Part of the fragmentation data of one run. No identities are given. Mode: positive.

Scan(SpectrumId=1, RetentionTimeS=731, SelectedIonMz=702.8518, productMz=np.array([158.964, 159.967, 220.098, 221.118, 226.951, 294.944, 362.928, 366.900, 423.476, 430.915, 486.241, 494.576, 498.900, 499.902, 521.408, 566.890, 634.890, 654.542, 663.431, 699.019, 699.636, 700.738]), intensity=np.array([516, 79, 71, 93, 999, 109, 417, 76, 82, 918, 73, 111, 347, 93, 86, 146, 99, 76, 77, 74, 90, 90]))

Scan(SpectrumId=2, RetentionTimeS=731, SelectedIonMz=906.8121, productMz=np.array([92.099, 160.968, 226.951, 227.952, 228.963, 249.141, 294.939, 352.896, 362.929, 397.196, 498.894, 520.255, 564.262, 566.884, 634.877, 634.959, 702.865, 770.856, 796.813, 838.830, 839.830, 903.549]), intensity=np.array([81, 66, 999, 81, 62, 69, 162, 85, 321, 65, 121, 62, 62, 96, 107, 65, 266, 209, 63, 87, 62, 63]))

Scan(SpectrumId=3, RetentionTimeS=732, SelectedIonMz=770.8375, productMz=np.array([141.166, 158.963, 226.952, 227.959, 236.141, 275.157, 301.177, 323.130, 355.247, 362.925, 430.913, 433.013, 474.171, 498.899, 499.896, 500.051, 566.882, 634.887, 635.890, 636.909, 700.585, 770.835]), intensity=np.array([73, 401, 999, 81, 68, 96, 87, 80, 64, 295, 183, 89, 65, 366, 99, 84, 395, 152, 109, 77, 68, 74]))

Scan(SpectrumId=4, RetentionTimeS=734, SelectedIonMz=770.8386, productMz=np.array([65.980, 124.095, 158.963, 226.951, 227.955, 294.931, 353.736, 362.857, 362.924, 430.912, 431.913, 454.865, 498.900, 500.981, 532.535, 566.886, 634.878, 692.846, 702.857, 711.595, 767.604, 770.834]), intensity=np.array([95, 85, 260, 999, 93, 132, 77, 104, 459, 689, 161, 80, 793, 79, 79, 588, 302, 84, 300, 76, 85, 115]))

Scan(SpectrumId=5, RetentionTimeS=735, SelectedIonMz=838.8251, productMz=np.array([158.965, 159.967, 226.900, 226.952, 227.953, 233.118, 294.941, 305.181, 354.903, 362.923, 430.912, 434.889, 449.173, 465.227, 470.393, 498.898, 566.888, 567.883, 634.868, 702.867, 703.878, 770.867]), intensity=np.array([155, 51, 64, 999, 96, 60, 91, 55, 57, 189, 308, 63, 76, 53, 52, 86, 331, 82, 197, 322, 64, 69]))

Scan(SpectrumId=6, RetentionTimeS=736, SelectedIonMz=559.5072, productMz=np.array([216.924, 218.922, 226.951, 258.143, 269.875, 330.848, 338.117, 349.186, 352.895, 354.802, 354.900, 380.917, 422.883, 427.191, 508.985, 509.848, 517.431, 521.386, 556.384, 556.582, 557.375, 557.559]), intensity=np.array([682, 406, 999, 514, 475, 692, 574, 406, 613, 475, 435, 366, 494, 386, 366, 376, 445, 376, 376, 366, 781, 415]))

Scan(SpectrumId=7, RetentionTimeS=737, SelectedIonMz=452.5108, productMz=np.array([131.001, 180.990, 188.983, 211.113, 226.952, 250.886, 266.093, 279.162, 299.141, 363.429, 382.322, 383.069, 385.195, 406.197, 406.237, 418.377, 418.931, 449.366, 450.240, 450.291, 450.333, 450.413]), intensity=np.array([422, 389, 511, 555, 999, 389, 444, 433, 444, 389, 577, 466, 677, 488, 400, 488, 466, 411, 466, 743, 555, 455]))

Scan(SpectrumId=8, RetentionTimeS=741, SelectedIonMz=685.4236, productMz=np.array([226.951, 291.120, 311.136, 341.925, 354.230, 362.927, 362.975, 432.917, 433.348, 473.988, 498.898, 502.880, 608.000, 608.882, 614.332, 619.538, 643.475, 654.182, 664.468, 667.026, 683.437, 685.432]), intensity=np.array([42, 19, 17, 18, 16, 31, 17, 17, 19, 18, 28, 19, 20, 18, 25, 28, 20, 17, 19, 16, 23, 999]))

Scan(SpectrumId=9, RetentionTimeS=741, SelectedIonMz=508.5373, productMz=np.array([123.113, 168.172, 227.955, 228.235, 240.267, 240.291, 256.260, 257.256, 269.825, 284.297, 304.269, 312.324, 343.915, 344.938, 371.157, 429.111, 464.533, 468.415, 471.962, 504.301, 506.553, 508.542]), intensity=np.array([51, 57, 56, 51, 65, 70, 73, 56, 62, 95, 53, 57, 66, 69, 60, 53, 78, 58, 53, 53, 101, 999]))

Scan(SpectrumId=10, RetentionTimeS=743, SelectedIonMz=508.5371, productMz=np.array([226.951, 245.809, 254.282, 256.264, 273.108, 284.295, 343.377, 371.158, 434.447, 436.262, 439.149, 448.481, 465.525, 466.501, 468.980, 479.351, 490.118, 505.330, 505.411, 505.538, 506.466, 506.534]), intensity=np.array([239, 283, 339, 472, 239, 261, 239, 311, 261, 222, 261, 239, 228, 228, 361, 261, 283, 250, 327, 289, 999, 483]))

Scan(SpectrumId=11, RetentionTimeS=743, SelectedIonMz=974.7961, productMz=np.array([151.148, 158.964, 174.940, 200.073, 226.950, 227.953, 294.939, 314.227, 320.884, 362.925, 430.910, 466.529, 494.568, 498.904, 566.897, 567.925, 702.862, 703.876, 704.690, 770.847, 906.828, 972.744]), intensity=np.array([99, 150, 113, 91, 999, 186, 154, 89, 93, 366, 315, 129, 180, 243, 101, 109, 196, 101, 101, 190, 180, 127]))

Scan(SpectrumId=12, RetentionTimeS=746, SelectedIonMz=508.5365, productMz=np.array([135.101, 145.138, 162.865, 236.907, 242.277, 247.234, 256.264, 256.296, 257.258, 268.278, 275.806, 284.296, 293.262, 306.897, 316.805, 421.230, 451.793, 469.779, 472.748, 506.321, 506.472, 506.679]), intensity=np.array([71, 98, 93, 72, 86, 67, 120, 162, 99, 69, 74, 236, 69, 74, 89, 69, 76, 69, 98, 83, 999, 89]))

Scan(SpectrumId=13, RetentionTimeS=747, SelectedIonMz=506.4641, productMz=np.array([134.097, 155.001, 235.130, 254.290, 256.260, 263.116, 284.244, 308.239, 347.943, 363.282, 379.719, 410.348, 434.370, 435.390, 439.146, 439.217, 499.357, 503.495, 504.303, 504.334, 504.809, 506.467]), intensity=np.array([58, 56, 65, 58, 90, 64, 59, 58, 55, 55, 58, 73, 71, 56, 109, 56, 59, 81, 55, 89, 87, 999]))

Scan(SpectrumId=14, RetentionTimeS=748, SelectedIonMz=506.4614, productMz=np.array([226.955, 256.263, 257.264, 270.315, 284.294, 288.925, 290.012, 320.332, 322.866, 363.150, 364.350, 392.331, 413.880, 434.378, 437.245, 438.232, 452.656, 485.030, 503.445, 504.240, 504.454, 504.517]), intensity=np.array([999, 482, 413, 425, 781, 494, 448, 459, 402, 425, 528, 632, 413, 620, 827, 563, 436, 448, 402, 402, 413, 689]))

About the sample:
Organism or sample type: Cyanobacteria
Acquired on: maXis
Preparation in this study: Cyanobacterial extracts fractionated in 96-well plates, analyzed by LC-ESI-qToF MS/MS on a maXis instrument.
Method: LC-ESI-qToF MS/MS, maXis
Dataset: Cyanobacteria
